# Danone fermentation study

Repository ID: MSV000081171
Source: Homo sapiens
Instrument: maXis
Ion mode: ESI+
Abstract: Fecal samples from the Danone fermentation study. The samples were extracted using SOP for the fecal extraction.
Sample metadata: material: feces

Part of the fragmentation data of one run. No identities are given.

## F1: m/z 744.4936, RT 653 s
productMz = [90.976,150.126,158.962,200.956,226.951,252.969,265.957,270.975,285.855,285.876,430.909,472.902,540.902,542.925,641.415,676.624,723.971,724.233,724.520,724.802,725.501,725.831,726.157,726.493,741.199,741.502,742.843,744.494];
i = [6,13,7,5,31,5,5,4,4,4,8,5,4,4,4,3,5,4,6,8,44,52,16,9,4,7,4,100];

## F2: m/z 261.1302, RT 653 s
productMz = [107.049,125.030,138.097,164.108,174.103,177.010,186.161,199.149,203.125,220.169,245.152,261.131];
i = [2,2,1,2,2,1,2,2,2,1,1,100];

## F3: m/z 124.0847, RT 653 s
productMz = [123.052,123.092,123.838,123.963,124.086,124.123];
i = [2,28,2,51,100,1];

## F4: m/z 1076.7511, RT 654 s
productMz = [114.147,158.963,164.001,170.965,197.088,226.909,226.951,227.954,265.963,334.928,337.105,362.926,408.978,430.917,437.189,498.906,536.997,584.939,634.881,714.855,725.836,770.857,906.819,1010.473,1047.155,1074.616,1074.820,1076.748];
i = [3,10,3,3,4,3,52,4,3,3,7,11,3,12,4,7,3,3,4,3,4,10,5,3,3,3,3,100];

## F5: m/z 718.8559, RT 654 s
productMz = [90.975,117.095,124.087,158.966,170.091,215.143,226.951,234.180,243.944,244.165,287.193,306.219,344.893,363.911,380.761,445.270,447.288,447.900,467.305,496.319,498.901,515.890,565.055,583.398,621.432,671.468,680.982,715.492];
i = [12,25,11,14,10,13,100,14,20,26,11,11,10,13,11,10,16,28,14,18,15,20,11,14,14,11,10,13];

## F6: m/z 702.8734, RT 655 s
productMz = [90.978,158.963,226.952,294.938,362.925,363.931,365.146,430.915,498.904,566.891,698.947,699.469,699.974];
i = [8,19,100,9,29,4,8,72,16,10,5,11,6];

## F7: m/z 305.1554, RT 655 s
productMz = [91.055,212.230,213.213,213.235,238.949,246.154,261.127,303.197,305.156];
i = [3,2,3,3,2,3,2,3,100];

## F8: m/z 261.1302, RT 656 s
productMz = [90.979,107.967,123.897,148.088,164.068,168.940,175.117,176.077,189.085,204.035,259.112,261.131];
i = [1,2,2,2,2,2,2,2,1,1,1,100];

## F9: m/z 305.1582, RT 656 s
productMz = [91.056,212.236,238.776,302.880,303.140,303.279,305.157];
i = [7,4,2,2,7,2,100];

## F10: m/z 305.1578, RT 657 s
productMz = [80.050,91.055,212.237,218.909,303.107,303.143,303.173,305.158];
i = [2,5,3,2,2,3,3,100];

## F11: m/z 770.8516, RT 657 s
productMz = [90.976,158.964,226.919,226.951,294.940,362.922,364.931,430.861,430.913,498.901,566.872,634.878,725.824,744.149,744.493,744.837,745.166,767.775,769.087];
i = [6,32,7,100,8,24,5,5,13,13,7,12,10,7,13,18,12,5,4];

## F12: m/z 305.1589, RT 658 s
productMz = [80.053,85.101,91.052,104.005,190.018,201.058,212.213,212.235,232.989,234.975,237.001,247.166,265.020,303.108,303.144,305.159];
i = [4,3,2,3,2,2,3,2,2,2,3,2,3,2,4,100];

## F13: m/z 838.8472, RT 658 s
productMz = [90.977,158.964,226.952,294.943,362.929,430.913,498.911,566.887,634.874,702.872,703.878,770.859,817.528,822.219,826.546];
i = [5,22,100,19,31,20,10,27,13,19,5,6,6,5,4];

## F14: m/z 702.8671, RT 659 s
productMz = [90.977,158.963,226.951,227.953,294.934,362.925,365.136,430.912,431.893,431.926,498.900,566.886,699.470,700.459];
i = [7,34,100,7,6,20,4,55,5,8,11,13,10,5];

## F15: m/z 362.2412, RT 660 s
productMz = [90.977,158.963,226.950,292.969,360.326,362.240];
i = [55,51,50,3,2,100];

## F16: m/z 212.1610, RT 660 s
productMz = [83.086,109.943,130.086,131.091,212.162];
i = [6,4,100,4,56];

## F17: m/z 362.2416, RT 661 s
productMz = [90.976,158.965,226.952,227.954,273.723,305.961,307.166,362.242];
i = [17,17,23,3,1,1,1,100];

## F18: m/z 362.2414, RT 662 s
productMz = [90.976,158.963,198.833,226.952,227.953,253.258,362.241];
i = [20,19,1,29,2,1,100];

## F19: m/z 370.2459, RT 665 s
productMz = [82.928,90.975,124.088,152.943,164.924,186.914,204.920,238.952,241.900,247.163,254.887,312.182,322.883,368.423];
i = [6,6,100,6,5,17,11,7,6,15,9,5,8,10];

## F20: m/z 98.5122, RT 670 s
productMz = [77.999,86.007,87.005,90.950,96.010,97.010];
i = [19,9,100,8,79,9];

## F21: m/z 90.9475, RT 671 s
productMz = [79.022,87.005,88.004,88.091,89.000,89.054,90.951];
i = [15,97,100,8,9,7,38];

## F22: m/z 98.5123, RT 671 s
productMz = [78.000,87.004,88.004,95.014,96.010,97.011];
i = [9,87,6,4,100,9];

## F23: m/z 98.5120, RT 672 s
productMz = [77.999,86.006,87.005,90.948,95.012,96.010,97.008];
i = [12,4,98,12,5,100,5];

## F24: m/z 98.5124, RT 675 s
productMz = [87.005,90.946,95.013,96.010,97.010];
i = [86,10,5,100,4];

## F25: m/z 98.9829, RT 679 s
productMz = [78.001,87.004,88.952,89.937,89.963,96.009,97.013,98.984];
i = [14,87,5,6,5,32,7,100];

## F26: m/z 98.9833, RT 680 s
productMz = [80.973,87.005,90.949,95.991,96.009,98.984];
i = [5,31,5,3,23,100];

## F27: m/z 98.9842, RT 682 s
productMz = [86.977,87.004,89.004,89.967,90.945,96.009,97.008,98.985];
i = [5,48,5,4,5,47,3,100];

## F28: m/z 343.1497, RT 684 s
productMz = [105.033,109.101,135.077,135.127,149.058,151.025,163.075,164.076,221.873,226.869,230.991,244.956,256.938,259.900,274.862,287.870,290.020,294.855,295.348,299.372,300.922,304.060,318.887,319.833];
i = [33,6,6,6,5,5,100,16,6,6,7,5,4,6,6,5,6,6,5,6,5,5,6,5];

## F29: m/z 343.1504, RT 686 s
productMz = [105.034,148.973,163.073,164.082,188.927,223.044,224.986,246.835,300.142,303.356,307.832,308.904,318.902,319.814,320.857,326.220,337.392];
i = [24,5,100,15,5,5,5,4,5,5,5,5,5,7,6,4,5];

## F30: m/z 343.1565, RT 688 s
productMz = [105.035,106.039,149.063,159.011,163.075,164.073,191.006,202.914,210.905,246.825,262.894,274.333,283.031,290.874,296.874,301.067,306.120,310.933,318.897,325.243,331.369,334.376];
i = [10,12,5,6,100,13,5,8,5,4,6,6,4,7,4,4,8,6,6,8,6,6];

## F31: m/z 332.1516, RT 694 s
productMz = [105.033,149.060,150.064];
i = [12,100,13];

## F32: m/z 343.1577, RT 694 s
productMz = [105.034,106.036,131.002,147.118,163.074,164.076,179.999,227.037,250.932,252.852,270.863,299.888,302.073,313.363,316.818,341.129];
i = [50,7,5,4,100,18,5,4,5,7,5,5,5,6,6,4];

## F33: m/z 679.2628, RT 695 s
productMz = [158.966,194.937,197.978,233.077,280.786,303.781,337.105,338.116,357.208,365.133,366.140,481.083,529.100,540.399,565.395,571.881,575.685,576.719,578.725,590.766,591.676,609.813,630.663,650.441,676.707];
i = [5,4,5,6,6,6,31,4,5,100,21,4,7,5,5,5,4,5,4,6,4,7,6,6,5];

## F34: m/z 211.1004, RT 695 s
productMz = [84.961,86.098,95.089,105.031,111.040,118.953,119.083,130.045,138.964,149.025,149.061,150.063,151.115,156.976,158.960,162.010,166.919,167.061,167.968,175.920,181.027,188.888,190.928,195.115];
i = [9,7,10,29,5,5,9,7,5,6,100,25,6,8,5,8,5,5,6,6,8,7,8,4];

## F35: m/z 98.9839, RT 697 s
productMz = [77.997,80.970,87.003,90.937,96.008,98.983];
i = [7,8,40,5,50,100];

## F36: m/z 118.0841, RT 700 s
productMz = [76.934,89.060,94.947,99.948,102.916,112.956,118.086];
i = [12,7,13,5,5,7,100];

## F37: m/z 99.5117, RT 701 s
productMz = [80.976,87.006,90.950,96.010];
i = [14,34,10,100];

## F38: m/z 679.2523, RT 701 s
productMz = [134.027,149.056,322.203,329.197,337.105,347.810,365.085,365.137,366.138,401.766,411.000,434.067,451.749,484.312,498.999,512.890,514.803,518.754,536.588,538.683,542.149,543.985,557.249,594.252,595.989,613.690,615.665,636.301];
i = [9,6,8,12,70,10,10,100,31,7,7,5,7,7,6,8,9,6,5,7,6,9,6,6,6,9,7,6];

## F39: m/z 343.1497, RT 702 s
productMz = [95.050,105.032,106.039,111.080,118.925,145.104,149.059,162.058,163.077,164.075,193.040,204.195,210.028,234.947,244.882,254.986,256.845,261.995,275.156,287.959,290.774,299.365,300.939,313.216,319.886,326.851];
i = [5,26,9,7,4,6,12,7,100,11,6,9,7,4,5,6,5,5,7,5,8,5,5,5,7,5];

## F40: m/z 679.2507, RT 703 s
productMz = [191.101,247.934,252.920,311.048,335.182,337.105,338.047,338.108,347.143,365.052,365.138,366.135,367.151,419.712,470.659,554.706,564.443,582.934,596.702,604.730,621.696,631.317,637.933,658.652,659.927,664.632];
i = [6,5,8,8,7,75,7,14,5,8,100,55,15,7,8,6,10,11,5,5,5,7,8,6,6,6];

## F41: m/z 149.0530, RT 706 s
productMz = [95.047,105.033,106.035,115.973,122.096,132.002,134.095,135.103,136.106,140.947,144.983];
i = [12,100,12,13,16,11,14,11,14,11,14];

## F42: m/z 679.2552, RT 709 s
productMz = [100.075,105.031,283.039,337.103,365.135,365.719,366.135,366.912,486.936,498.108,532.320,552.764,608.859,653.968,659.976];
i = [5,5,6,30,100,6,22,5,6,5,5,8,6,4,5];

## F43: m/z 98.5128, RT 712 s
productMz = [74.941,87.004,87.075,96.010,97.007];
i = [6,100,13,99,13];

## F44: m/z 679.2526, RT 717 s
productMz = [149.055,306.859,316.927,323.799,335.096,337.103,337.283,338.127,339.103,365.015,365.073,365.133,366.140,367.145,368.142,383.928,407.016,452.842,458.221,481.081,483.012,486.730,499.038,519.699,547.366,548.633,606.298,607.538];
i = [8,7,6,6,8,70,7,7,7,6,21,100,40,9,10,7,8,6,7,6,8,6,4,5,5,6,5,5];

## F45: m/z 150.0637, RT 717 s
productMz = [95.047,105.034,131.951,131.976,131.999,134.094,135.103,150.064];
i = [10,100,6,7,9,6,23,35];

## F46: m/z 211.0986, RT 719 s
productMz = [105.013,105.034,106.034,106.868,107.017,125.987,129.056,130.087,147.115,149.061,160.988,185.957,186.970,186.987,193.147,204.995,206.933];
i = [7,71,15,6,6,7,6,10,8,100,6,8,6,6,6,9,7];

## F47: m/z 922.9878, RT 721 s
productMz = [229.923,232.920,236.960,243.943,245.939,247.931,249.927,250.912,319.932,320.915,321.929,341.932,342.912,431.939,433.948,453.946,454.926,543.961,545.954,565.962,657.974,675.985,677.975,678.982,769.969,789.989,790.995,808.008];
i = [6,7,6,6,16,50,6,16,21,8,22,18,7,7,18,26,7,9,10,21,21,11,71,10,8,100,21,16];

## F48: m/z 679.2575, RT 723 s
productMz = [149.062,300.951,337.109,338.110,353.023,358.844,365.135,366.135,367.139,392.916,438.805,470.926,483.172,545.805,550.319,557.129,602.855,606.625,634.666,637.071,638.904,641.475,650.595];
i = [8,5,52,17,6,7,100,28,15,7,6,8,5,5,6,7,5,6,5,7,5,6,7];

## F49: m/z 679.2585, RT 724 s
productMz = [149.962,150.984,236.912,238.998,303.361,337.106,338.102,360.085,365.077,365.136,366.142,367.144,401.076,408.839,413.906,459.154,498.749,502.019,509.851,511.492,516.766,546.273,549.691,560.217,576.825,584.817,606.358,635.405];
i = [5,7,7,5,8,58,13,6,13,100,20,5,6,7,6,5,5,6,8,8,7,8,6,8,5,6,6,5];

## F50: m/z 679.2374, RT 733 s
productMz = [115.037,164.073,284.016,330.794,337.107,338.112,339.108,365.136,366.136,367.142,375.923,465.928,506.802,590.902,677.323];
i = [5,5,4,6,61,9,5,100,23,7,4,6,4,5,7];

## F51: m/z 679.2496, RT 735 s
productMz = [82.027,105.038,149.055,190.963,226.211,236.001,274.950,337.104,338.063,338.106,365.134,366.140,437.885,446.880,469.798,540.488,567.983,571.863,579.812,604.307,620.822,642.287];
i = [8,7,8,4,4,5,6,74,5,6,100,23,6,5,6,7,4,6,4,5,5,5];
